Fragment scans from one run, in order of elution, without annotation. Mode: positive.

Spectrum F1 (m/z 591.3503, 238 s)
278.1888: 999
279.1927: 270
233.1368: 112
560.9559: 112
191.0744: 103
533.7517: 100
149.0186: 95
105.0668: 83
427.0037: 75
316.9531: 72
358.9633: 72
463.8172: 72
557.0639: 72
563.2213: 72
319.0699: 69
452.1201: 69
298.8992: 66
551.1833: 66

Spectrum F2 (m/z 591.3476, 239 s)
278.1899: 999
279.1967: 282
233.1335: 227
115.0804: 59
334.8264: 59
393.9688: 57
129.0652: 53
251.1167: 53
531.1398: 53
254.9278: 49
209.9948: 47
267.9739: 47
483.0390: 47
202.0783: 45
334.9149: 45
548.4546: 45
110.0719: 43
315.0066: 43

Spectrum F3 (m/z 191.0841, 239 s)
191.0846: 999
149.9427: 210
150.9368: 200
89.0414: 104
107.9573: 104
149.9201: 97
144.9715: 94
151.9539: 84
168.9483: 80
105.9636: 77
185.0501: 77
150.0436: 63
172.9552: 60
89.9368: 57
132.9531: 53

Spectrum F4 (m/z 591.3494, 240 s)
278.1892: 999
279.1949: 384
233.1404: 156
191.0861: 126
280.1951: 113
449.1126: 96
217.1159: 89
286.3445: 89
178.0812: 78
274.9180: 74
369.9620: 74
156.9881: 65
161.0400: 65
190.0910: 63
352.1287: 63
164.8759: 61
587.9653: 59
192.0777: 56

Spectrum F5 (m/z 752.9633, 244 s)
729.9344: 999
731.9314: 436
582.0242: 199
602.0247: 172
712.0365: 160
730.9393: 160
691.9199: 153
727.9468: 140
269.9317: 127
622.0341: 127
603.0276: 124
129.0565: 117
314.7668: 114
181.9294: 111
709.9131: 111
297.3144: 101
354.1797: 98
711.9243: 98

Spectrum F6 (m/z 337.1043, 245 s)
337.1053: 999
314.0829: 119
295.0287: 115
113.9613: 112
226.8911: 102
266.9752: 102
126.9844: 98
119.0875: 91
268.2686: 88
193.0087: 81
262.0982: 81
310.8963: 81
192.9645: 78
250.0520: 78
272.9409: 75
141.0098: 71
305.9139: 71
331.2127: 71

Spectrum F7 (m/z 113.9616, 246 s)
113.9632: 999
90.9483: 424
100.9413: 274
108.9570: 62
88.9298: 30
110.9182: 22

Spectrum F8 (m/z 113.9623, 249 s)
113.9634: 999
90.9474: 599
100.9427: 390
86.0590: 26
108.9522: 24

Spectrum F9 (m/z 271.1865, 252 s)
271.1868: 999
84.0457: 88
197.0959: 86
245.0710: 83
247.0780: 80
212.9882: 71
237.0949: 71
219.0079: 66
233.0051: 63
265.1467: 60
134.9608: 57
253.1800: 51
255.1528: 51

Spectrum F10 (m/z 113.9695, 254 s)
90.9473: 999
100.9425: 242
90.9995: 135
101.9439: 87
100.0078: 83
82.9947: 61
91.9475: 61
90.0050: 57
102.0098: 55
80.9979: 46
99.0071: 39

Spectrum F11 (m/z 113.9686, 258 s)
90.9481: 999
100.9407: 364
108.9556: 57
90.0028: 48
102.0086: 44
91.0011: 35

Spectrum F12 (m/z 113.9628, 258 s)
113.9634: 999
90.9473: 592
100.9444: 147
108.9568: 54
88.9324: 18

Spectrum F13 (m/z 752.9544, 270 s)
729.9417: 999
540.0001: 262
730.9406: 217
709.9319: 193
711.9565: 170
602.0129: 166
712.9232: 128
130.0516: 125
747.9290: 119
713.9252: 110
248.9827: 104
690.9297: 101
727.9430: 101
628.5640: 98
357.0576: 95
712.3365: 95
135.9179: 89
542.0110: 86

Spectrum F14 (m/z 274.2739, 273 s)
274.2774: 999
176.9309: 98
257.2680: 94
115.0362: 88
211.8600: 81
244.9781: 81
151.0168: 75
258.9406: 75
233.0207: 72
109.1098: 68
88.0722: 65
206.9985: 62
239.0983: 59
234.1239: 55
251.0577: 55
99.9895: 52

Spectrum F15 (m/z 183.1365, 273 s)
141.9579: 999
159.9685: 818
113.9638: 160
130.9663: 105
177.9812: 82
90.9469: 76
128.9377: 52
100.9433: 49
160.9683: 49
108.9583: 46
183.1336: 42
148.9780: 41
97.9646: 32

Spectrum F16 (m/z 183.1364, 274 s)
141.9580: 999
159.9686: 465
113.9639: 130
90.9470: 104
142.9610: 87
88.9271: 75
112.9543: 72
130.9651: 62
183.1365: 62
97.9685: 60
100.9427: 52
116.9380: 49
115.9693: 35
89.9402: 35
131.9761: 31
160.9765: 31

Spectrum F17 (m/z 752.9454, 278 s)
729.9348: 999
711.9283: 349
709.9439: 277
731.9465: 240
622.0319: 215
747.9414: 164
691.9108: 154
277.0839: 150
602.0447: 147
438.9808: 144
693.9146: 140
710.9342: 140
730.9481: 133
748.9537: 133
215.1903: 130
713.9536: 127
373.9893: 123
623.3315: 113

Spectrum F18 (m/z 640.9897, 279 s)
602.0181: 999
290.9306: 626
596.9998: 537
260.8891: 432
288.8555: 432
133.9836: 418
455.9970: 418
99.1174: 388
247.9240: 388
189.9597: 373
208.8862: 373
270.7170: 373
428.9908: 358
531.0092: 358
559.2363: 358
572.0251: 358
363.8351: 343
435.9886: 343

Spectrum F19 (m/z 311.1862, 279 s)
237.1097: 999
209.1154: 574
311.1853: 405
255.1208: 290
287.8375: 182
289.8364: 128
288.9666: 118
141.1695: 115
149.0323: 115
258.8667: 98
142.9574: 95
277.1544: 95
185.0099: 91
264.9174: 84
293.1702: 84
134.9691: 81
184.9903: 81
283.0415: 81

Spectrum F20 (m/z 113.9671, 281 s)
90.9478: 999
100.9424: 784
108.9595: 154
104.9841: 56
91.9474: 54

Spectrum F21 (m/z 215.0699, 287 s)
131.9303: 999
172.9563: 970
212.1096: 720
184.1147: 668
215.0692: 646
149.9344: 294
212.0585: 264
133.9236: 250
200.0381: 235
150.9356: 213
174.9503: 213
176.9784: 213
181.0662: 213
143.0694: 206
157.9480: 191
212.1362: 184
113.9650: 176
193.9431: 176

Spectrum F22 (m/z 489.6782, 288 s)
489.6782: 999
268.0964: 527
342.1168: 479
333.1125: 390
328.1005: 196
319.0977: 140
258.0797: 122
240.0687: 104
269.0995: 99
184.1117: 81
276.0887: 81
212.1063: 78
298.0741: 73
314.0858: 70
316.0855: 69
305.0809: 47
343.1193: 47
334.1138: 42

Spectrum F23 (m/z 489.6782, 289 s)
489.6785: 999
268.0963: 481
342.1171: 438
333.1126: 367
328.1009: 179
319.0970: 120
240.0694: 111
258.0797: 103
184.1117: 91
314.0862: 88
269.0993: 87
276.0900: 81
298.0743: 80
212.1066: 75
316.0848: 57
343.1199: 46
388.1069: 44
334.1114: 42

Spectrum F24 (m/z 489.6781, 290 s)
489.6781: 999
342.1173: 342
268.0965: 328
333.1134: 274
328.1021: 138
319.0968: 86
240.0690: 66
258.0792: 65
276.0902: 56
314.0861: 54
269.0988: 46
184.1114: 46
212.1069: 46
343.1191: 45
298.0747: 39
316.0853: 33
388.1072: 31
280.0631: 28

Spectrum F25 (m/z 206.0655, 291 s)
184.1121: 999
113.9620: 799
204.0626: 685
190.0469: 552
103.0082: 485
183.7930: 314
185.1103: 304
180.0828: 295
197.0722: 285
197.1166: 285
155.0715: 276
203.7767: 276
181.0412: 266
180.0131: 228
84.9963: 219
115.9652: 219
193.0731: 219
160.0042: 209

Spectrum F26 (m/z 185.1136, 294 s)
185.1142: 999
115.9619: 192
114.9572: 183
132.9708: 172
143.9580: 138
160.9787: 133
142.9540: 124
161.9724: 121
163.9474: 119
89.9405: 93
177.9830: 87
182.9887: 87
143.9224: 82
132.9414: 79
178.9646: 79
178.9994: 76
141.9502: 73
112.9554: 68

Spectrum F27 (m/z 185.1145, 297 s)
185.1162: 999
160.9686: 215
142.9633: 146
161.9695: 127
143.9576: 107
163.1190: 82
114.9542: 78
102.9478: 76
177.9946: 57
127.1473: 55
132.9657: 49
149.9723: 49
148.9607: 47
155.9525: 45
163.9636: 45
84.0457: 41
179.9747: 41
92.9614: 39

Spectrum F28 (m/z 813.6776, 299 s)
184.0723: 999
185.0759: 103
86.0941: 97
385.0035: 84
622.0224: 84
496.9792: 80
326.0469: 73
329.0220: 71
660.6519: 67
811.6450: 64
729.9708: 62
440.2841: 60
469.2661: 60
124.9974: 58
413.9947: 58
561.5533: 58
303.0200: 56
643.9924: 56

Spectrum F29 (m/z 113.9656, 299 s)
113.9629: 999
90.9470: 481
100.9425: 258
89.9997: 61
108.9565: 25
90.9757: 16

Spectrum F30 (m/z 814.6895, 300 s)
184.0735: 999
814.6922: 122
729.9402: 86
185.0758: 79
811.6450: 72
731.9320: 67
546.9224: 51
317.0280: 50
511.5778: 50
124.9979: 44
775.0051: 44
254.9130: 43
711.9444: 43
294.7993: 40
789.9885: 40
812.6774: 37
140.9942: 36
622.9874: 36
